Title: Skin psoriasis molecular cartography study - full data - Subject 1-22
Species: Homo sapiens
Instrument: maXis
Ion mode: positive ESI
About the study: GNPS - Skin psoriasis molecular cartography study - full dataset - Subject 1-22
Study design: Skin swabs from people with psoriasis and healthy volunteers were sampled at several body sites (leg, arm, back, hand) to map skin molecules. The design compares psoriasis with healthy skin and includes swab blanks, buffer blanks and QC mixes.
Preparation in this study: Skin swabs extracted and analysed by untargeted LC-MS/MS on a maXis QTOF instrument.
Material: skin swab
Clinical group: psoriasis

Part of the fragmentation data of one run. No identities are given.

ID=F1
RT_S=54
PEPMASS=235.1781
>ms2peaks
1. {87.0988, 62}
2. {156.9952, 55}
3. {157.0834, 73}
4. {173.0743, 56}
5. {211.9404, 43}
6. {217.1058, 100}
$$$$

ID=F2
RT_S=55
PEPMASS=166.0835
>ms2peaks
1. {93.0695, 3}
2. {120.0801, 74}
3. {121.0837, 6}
4. {166.0856, 100}
$$$$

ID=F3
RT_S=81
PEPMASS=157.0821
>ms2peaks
1. {78.9952, 8}
2. {128.0184, 11}
3. {139.1083, 4}
4. {157.0821, 100}
$$$$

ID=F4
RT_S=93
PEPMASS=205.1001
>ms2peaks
1. {106.9910, 6}
2. {146.0653, 7}
3. {163.9415, 7}
4. {170.0609, 9}
5. {187.1031, 4}
6. {187.1301, 4}
7. {188.0690, 100}
8. {189.0784, 22}
9. {205.0966, 28}
$$$$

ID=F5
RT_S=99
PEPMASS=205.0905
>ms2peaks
1. {115.0709, 5}
2. {130.0604, 4}
3. {144.0825, 6}
4. {146.0625, 7}
5. {159.0887, 6}
6. {168.9240, 5}
7. {170.0586, 11}
8. {187.1082, 5}
9. {188.0697, 100}
10. {189.0786, 4}
11. {191.1225, 4}
12. {205.0942, 13}
$$$$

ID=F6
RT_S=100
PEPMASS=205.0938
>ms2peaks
1. {116.9745, 3}
2. {146.0604, 10}
3. {159.0912, 9}
4. {170.0626, 3}
5. {188.0705, 100}
6. {189.0680, 15}
7. {205.0941, 27}
$$$$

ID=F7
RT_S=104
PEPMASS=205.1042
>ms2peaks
1. {146.0604, 8}
2. {188.0700, 100}
3. {189.0744, 11}
$$$$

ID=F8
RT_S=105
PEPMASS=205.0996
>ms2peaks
1. {146.0576, 14}
2. {159.0910, 10}
3. {163.0352, 3}
4. {188.0702, 100}
5. {189.0724, 13}
6. {205.0959, 24}
$$$$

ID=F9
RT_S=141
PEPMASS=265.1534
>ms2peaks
1. {111.1142, 20}
2. {116.0667, 20}
3. {130.0473, 13}
4. {133.8582, 6}
5. {147.0823, 17}
6. {166.0844, 44}
7. {196.9767, 13}
8. {205.0870, 9}
9. {219.1141, 14}
10. {243.9902, 21}
11. {265.1569, 100}
$$$$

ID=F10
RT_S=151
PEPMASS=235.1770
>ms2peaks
1. {86.0854, 12}
2. {204.0233, 11}
3. {218.0873, 6}
4. {235.1795, 100}
$$$$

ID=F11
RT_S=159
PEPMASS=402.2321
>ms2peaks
1. {132.0766, 18}
2. {133.0781, 19}
3. {159.0121, 21}
4. {167.0720, 22}
5. {177.1104, 17}
6. {191.0947, 22}
7. {228.0363, 22}
8. {249.1801, 19}
9. {267.1481, 19}
10. {309.1050, 17}
11. {357.1921, 19}
12. {385.2024, 100}
13. {386.2189, 36}
14. {402.2332, 83}
$$$$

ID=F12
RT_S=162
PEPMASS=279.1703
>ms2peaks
1. {86.0970, 47}
2. {149.0198, 10}
3. {166.0901, 53}
4. {170.0414, 6}
5. {194.9809, 10}
6. {195.0920, 8}
7. {201.0387, 11}
8. {202.0391, 7}
9. {205.0880, 8}
10. {210.1524, 4}
11. {213.9172, 10}
12. {219.0432, 10}
13. {239.0209, 7}
14. {279.1674, 100}
$$$$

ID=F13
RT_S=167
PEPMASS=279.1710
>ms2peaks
1. {115.0754, 12}
2. {120.0779, 100}
3. {121.0810, 11}
4. {152.9461, 17}
5. {203.0876, 10}
6. {219.0922, 19}
7. {225.0064, 17}
8. {227.0170, 12}
9. {235.0773, 11}
10. {243.0369, 11}
11. {246.1321, 6}
12. {261.0481, 11}
13. {277.0999, 10}
14. {279.1727, 72}
$$$$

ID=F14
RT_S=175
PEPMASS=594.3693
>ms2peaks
1. {101.0589, 12}
2. {133.0846, 46}
3. {145.0803, 13}
4. {178.1185, 13}
5. {187.0737, 12}
6. {213.0459, 12}
7. {227.0042, 11}
8. {264.0887, 13}
9. {381.0569, 11}
10. {404.9350, 14}
11. {577.3485, 57}
12. {578.3759, 14}
13. {592.1531, 12}
14. {594.3753, 100}
$$$$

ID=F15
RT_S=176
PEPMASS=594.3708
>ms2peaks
1. {133.0893, 16}
2. {177.1154, 33}
3. {187.0760, 14}
4. {187.0969, 14}
5. {231.0874, 27}
6. {231.1210, 17}
7. {248.0208, 14}
8. {313.1814, 15}
9. {321.1368, 13}
10. {389.1479, 15}
11. {577.3400, 90}
12. {578.3485, 63}
13. {591.1774, 15}
14. {594.3665, 100}
$$$$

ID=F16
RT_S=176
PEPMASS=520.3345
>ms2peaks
1. {89.0648, 12}
2. {125.0318, 12}
3. {133.0832, 18}
4. {201.1216, 13}
5. {229.9178, 15}
6. {242.0753, 11}
7. {244.0418, 11}
8. {267.2602, 11}
9. {480.4822, 11}
10. {503.3011, 40}
11. {504.3269, 22}
12. {507.4814, 13}
13. {518.2010, 11}
14. {520.3379, 100}
$$$$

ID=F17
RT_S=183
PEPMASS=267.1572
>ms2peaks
1. {121.0642, 5}
2. {127.0342, 6}
3. {127.0695, 6}
4. {178.0718, 6}
5. {187.0679, 5}
6. {192.0488, 7}
7. {193.0862, 6}
8. {233.1138, 6}
9. {244.0295, 5}
10. {249.1100, 37}
11. {249.1414, 15}
12. {250.1043, 4}
13. {251.2168, 6}
14. {267.1552, 100}
$$$$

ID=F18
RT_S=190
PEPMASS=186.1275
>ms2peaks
1. {95.0837, 21}
2. {123.0451, 31}
3. {139.0721, 20}
4. {141.9557, 14}
5. {145.0976, 36}
6. {145.9267, 16}
7. {151.0409, 26}
8. {163.1133, 100}
9. {163.9408, 12}
10. {164.0352, 19}
11. {167.1071, 21}
12. {169.0905, 21}
13. {181.1241, 20}
14. {186.1268, 59}
$$$$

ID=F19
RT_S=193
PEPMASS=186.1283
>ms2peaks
1. {113.9601, 10}
2. {124.0147, 15}
3. {125.0369, 21}
4. {127.1010, 28}
5. {153.0572, 13}
6. {163.0106, 14}
7. {163.1132, 98}
8. {164.1163, 12}
9. {175.9696, 13}
10. {177.9718, 10}
11. {181.1232, 19}
12. {181.9503, 31}
13. {183.9658, 12}
14. {186.1286, 100}
$$$$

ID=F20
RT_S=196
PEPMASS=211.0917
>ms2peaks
1. {93.0655, 17}
2. {137.0970, 16}
3. {162.0060, 18}
4. {181.9978, 19}
5. {194.0913, 13}
6. {211.0928, 100}
$$$$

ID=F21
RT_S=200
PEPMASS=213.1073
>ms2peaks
1. {143.9937, 20}
2. {153.0871, 8}
3. {162.0101, 36}
4. {164.0865, 12}
5. {170.9591, 8}
6. {185.0236, 9}
7. {190.9912, 16}
8. {195.1344, 21}
9. {213.1100, 100}
$$$$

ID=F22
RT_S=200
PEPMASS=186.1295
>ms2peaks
1. {105.9357, 16}
2. {115.9985, 10}
3. {127.0915, 41}
4. {141.1123, 4}
5. {145.0975, 11}
6. {162.0092, 13}
7. {163.1112, 93}
8. {167.1017, 7}
9. {167.1450, 12}
10. {179.9797, 13}
11. {181.1261, 29}
12. {181.9502, 9}
13. {186.1293, 100}
$$$$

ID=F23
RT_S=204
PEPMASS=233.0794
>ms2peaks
1. {86.0973, 7}
2. {100.0763, 5}
3. {124.1136, 3}
4. {146.9665, 5}
5. {178.0402, 5}
6. {187.9193, 5}
7. {217.1129, 5}
8. {233.0773, 100}
$$$$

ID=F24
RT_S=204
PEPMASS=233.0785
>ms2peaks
1. {86.0963, 4}
2. {125.0358, 4}
3. {204.0428, 3}
4. {229.9965, 3}
5. {233.0786, 100}
$$$$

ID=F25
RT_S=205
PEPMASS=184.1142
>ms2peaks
1. {75.0224, 14}
2. {113.9614, 22}
3. {115.0557, 14}
4. {149.0971, 13}
5. {159.9703, 27}
6. {161.0939, 27}
7. {162.0204, 13}
8. {163.1170, 36}
9. {165.1237, 10}
10. {166.0943, 12}
11. {167.0167, 13}
12. {179.1067, 4}
13. {180.1135, 9}
14. {184.1141, 100}
$$$$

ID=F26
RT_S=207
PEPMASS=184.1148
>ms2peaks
1. {77.0063, 13}
2. {95.0873, 19}
3. {126.0301, 10}
4. {131.9681, 9}
5. {137.0957, 8}
6. {141.9621, 10}
7. {149.0644, 15}
8. {159.9677, 37}
9. {161.0989, 50}
10. {162.0034, 8}
11. {162.1062, 11}
12. {177.9853, 12}
13. {179.1103, 59}
14. {184.1132, 100}
$$$$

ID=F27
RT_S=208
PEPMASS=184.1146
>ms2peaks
1. {95.0876, 13}
2. {97.9725, 10}
3. {113.9634, 11}
4. {141.0799, 9}
5. {143.0916, 9}
6. {153.0380, 6}
7. {155.1057, 10}
8. {159.9718, 11}
9. {160.9655, 3}
10. {161.0961, 13}
11. {184.1151, 100}
$$$$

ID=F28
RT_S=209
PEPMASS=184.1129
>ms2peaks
1. {93.0671, 17}
2. {97.9677, 27}
3. {113.9592, 12}
4. {141.9557, 16}
5. {145.1037, 14}
6. {156.1358, 12}
7. {159.9761, 17}
8. {160.9698, 9}
9. {161.0968, 69}
10. {162.1025, 16}
11. {174.9741, 10}
12. {179.1093, 23}
13. {181.1186, 16}
14. {184.1122, 100}
$$$$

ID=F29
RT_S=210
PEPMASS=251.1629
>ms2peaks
1. {117.0850, 9}
2. {191.1389, 9}
3. {192.9509, 14}
4. {193.9915, 11}
5. {205.9933, 16}
6. {211.0934, 10}
7. {224.1214, 3}
8. {233.1204, 8}
9. {242.1294, 4}
10. {251.1600, 100}
$$$$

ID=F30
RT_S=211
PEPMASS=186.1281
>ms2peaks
1. {93.0398, 14}
2. {109.0653, 10}
3. {140.9989, 11}
4. {162.0986, 15}
5. {163.1145, 100}
6. {164.1262, 14}
7. {168.0982, 15}
8. {168.9989, 11}
9. {181.0067, 9}
10. {181.1261, 66}
11. {181.9599, 5}
12. {182.1382, 12}
13. {184.1172, 4}
14. {186.1274, 80}
$$$$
